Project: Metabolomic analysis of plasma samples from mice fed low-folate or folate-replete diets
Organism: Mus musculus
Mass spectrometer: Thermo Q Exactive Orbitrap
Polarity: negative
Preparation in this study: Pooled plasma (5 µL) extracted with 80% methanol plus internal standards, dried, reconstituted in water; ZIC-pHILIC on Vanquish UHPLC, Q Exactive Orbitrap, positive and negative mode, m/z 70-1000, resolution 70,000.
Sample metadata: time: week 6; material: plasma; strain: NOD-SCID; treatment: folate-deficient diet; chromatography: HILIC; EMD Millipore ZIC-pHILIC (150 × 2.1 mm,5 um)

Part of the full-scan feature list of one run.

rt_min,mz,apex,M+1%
6.87,225.969,6.4e4,-
6.87,241.010,6.3e4,-
6.87,74.025,5.7e4,-
6.87,163.008,5.4e4,-
6.87,422.990,5.2e4,-
6.87,219.019,4.8e4,-
6.87,277.016,4.2e4,-
6.87,317.019,4.1e4,-
6.89,93.046,2.9e5,-
6.89,278.125,2.0e5,14
6.89,79.957,1.4e5,-
6.89,201.035,9.2e4,-
6.89,203.054,7.5e4,-
6.89,158.083,6.7e4,-
6.89,353.127,6.3e4,-
6.89,203.042,6.3e4,-
6.89,366.995,5.9e4,-
6.89,256.094,4.8e4,-
6.89,97.030,4.7e4,-
6.89,183.042,4.4e4,-
6.89,291.008,4.3e4,-
6.89,432.107,3.8e4,-
6.91,369.062,2.2e5,-
6.91,179.002,7.2e4,-
6.91,224.032,4.1e4,-
6.91,895.596,3.9e4,-
6.93,216.100,3.5e5,10
6.93,236.932,6.9e4,-
6.93,94.983,5.8e4,-
6.93,213.077,4.4e4,-
6.95,194.906,3.8e5,-
6.95,116.929,2.1e5,-
6.95,103.999,8.3e4,-
6.95,320.048,6.6e4,-
6.95,195.906,5.7e4,-
6.97,265.045,2.0e5,-
6.97,173.093,1.0e5,-
6.97,361.008,4.2e4,-
6.99,230.104,3.5e5,-
6.99,228.932,4.8e4,-
6.99,305.038,4.2e4,-
6.99,243.053,4.1e4,-
7.01,161.010,1.3e5,-
7.01,102.056,9.9e4,-
7.01,292.768,8.3e4,-
7.01,194.940,7.8e4,-
7.01,284.034,5.9e4,-
7.01,257.115,4.4e4,-
7.05,205.833,4.4e5,-
7.05,203.835,4.1e5,-
7.05,156.945,8.5e4,-
7.05,205.160,5.8e4,-
7.05,395.033,5.6e4,-
7.05,167.054,4.1e4,-
7.07,204.914,4.9e4,-
7.09,207.831,1.8e5,-
7.09,155.947,1.3e5,-
7.09,188.940,6.4e4,-
7.11,173.958,2.5e5,-
7.11,116.075,1.1e5,-
7.11,869.126,8.4e4,-
7.11,116.067,6.8e4,-
7.13,75.009,3.2e5,-
7.13,281.113,1.5e5,-
7.13,128.072,1.5e5,-
7.13,143.047,1.1e5,-
7.13,241.120,8.4e4,-
7.13,272.884,8.2e4,-
7.13,315.097,7.4e4,-
7.13,189.077,6.0e4,-
7.13,195.906,5.7e4,-
7.13,320.896,4.3e4,-
7.13,281.151,3.8e4,-
7.15,868.983,1.1e5,-
7.15,215.068,9.0e4,-
7.15,157.026,8.6e4,-
7.15,194.069,6.2e4,-
7.15,213.008,5.5e4,-
7.15,269.104,4.1e4,-
7.17,233.078,1.2e5,-
7.17,868.697,1.2e5,-
7.17,113.036,6.6e4,-
7.17,116.077,5.5e4,-
7.19,223.799,2.8e5,-
7.19,127.077,1.9e5,-
7.19,225.796,1.6e5,-
7.19,174.955,1.6e5,-
7.19,180.034,7.1e4,-
7.19,869.269,5.4e4,-
7.19,192.034,5.1e4,-
7.19,470.010,4.4e4,-
7.19,241.003,4.3e4,-
7.19,94.984,4.1e4,-
7.21,868.550,9.3e4,-
7.21,121.082,7.3e4,-
7.21,168.078,6.2e4,-
7.21,156.955,3.9e4,-
7.23,194.869,3.9e5,-
7.23,171.067,3.9e5,8
7.23,152.987,9.3e4,-
7.23,280.904,8.4e4,-
7.23,217.109,6.6e4,-
7.23,190.073,5.6e4,-
7.23,262.029,4.9e4,-
7.23,343.065,4.3e4,-
7.23,312.012,4.3e4,-
7.23,96.985,4.2e4,-
7.25,290.037,2.3e5,-
7.25,255.133,1.9e5,-
7.25,107.934,1.8e5,-
7.25,868.840,1.2e5,-
7.25,390.982,9.6e4,-
7.25,116.068,9.3e4,-
7.25,254.104,4.8e4,-
7.25,286.913,4.5e4,-
7.25,185.094,4.0e4,-
7.27,372.972,1.8e5,-
7.27,294.994,1.2e5,-
7.27,215.057,8.6e4,-
7.27,117.069,7.9e4,-
7.27,327.160,7.8e4,-
7.27,344.147,4.9e4,-
7.27,171.042,4.3e4,-
7.28,298.914,9.5e4,-
7.28,151.026,8.0e4,-
7.28,179.022,7.1e4,-
7.28,226.109,4.2e4,-
7.28,114.902,3.8e4,-
7.30,196.867,3.4e5,-
7.30,206.047,1.4e5,-
7.30,250.073,9.5e4,-
7.30,358.881,6.8e4,-
7.30,377.143,4.7e4,-
7.30,371.976,4.0e4,-
7.32,219.172,4.2e4,-
7.34,282.085,2.0e5,-
7.34,165.077,1.5e5,-
7.34,181.037,1.4e5,-
7.34,253.118,9.1e4,-
7.34,304.068,6.1e4,-
7.36,162.961,7.3e4,-
7.38,218.068,4.0e4,-
7.40,411.091,5.8e4,-
7.40,174.978,5.7e4,-
7.42,187.098,2.7e5,-
7.42,155.047,2.4e5,-
7.42,300.040,1.8e5,-
7.42,319.068,8.7e4,-
7.42,227.104,8.7e4,-
7.42,114.051,5.3e4,-
7.42,197.013,4.6e4,-
7.42,176.057,4.3e4,-
7.44,326.962,2.8e5,8
7.44,632.176,2.0e5,-
7.44,404.939,1.8e5,17
7.44,345.024,1.1e5,-
7.44,134.973,5.6e4,-
7.44,260.115,5.6e4,-
7.44,467.142,4.3e4,-
7.44,115.053,4.1e4,-
7.46,251.102,3.0e5,12
7.46,288.022,2.7e5,-
7.46,310.130,8.3e4,-
7.46,154.049,5.9e4,-
7.46,335.063,5.1e4,-
7.46,376.137,4.9e4,-
7.46,303.101,4.8e4,-
7.46,187.867,4.3e4,-
7.46,140.978,4.2e4,-
7.46,386.183,4.1e4,-
7.46,364.085,4.0e4,-
7.46,232.026,4.0e4,-
7.48,402.135,2.3e5,-
7.48,325.145,9.7e4,-
7.48,260.013,7.0e4,-
7.48,132.067,5.1e4,-
7.48,220.937,5.0e4,-
7.48,242.104,4.6e4,-
7.50,215.104,1.3e5,-
7.50,633.179,9.7e4,-
7.50,254.016,8.9e4,-
7.50,257.116,7.3e4,-
7.50,79.957,6.8e4,-
7.50,119.067,5.6e4,-
7.50,210.045,4.6e4,-
7.50,175.073,4.2e4,-
7.50,171.078,4.0e4,-
7.50,219.099,4.0e4,-
7.52,300.073,9.9e4,-
7.52,870.020,8.5e4,-
7.52,201.077,7.5e4,-
7.52,156.067,5.9e4,-
7.52,294.036,4.0e4,-
7.54,181.018,4.2e4,-
7.56,249.008,4.4e5,9
7.56,317.113,8.7e4,-
7.56,243.088,5.6e4,-
7.56,215.141,5.1e4,-
7.56,403.139,4.7e4,-
7.58,966.467,2.0e5,-
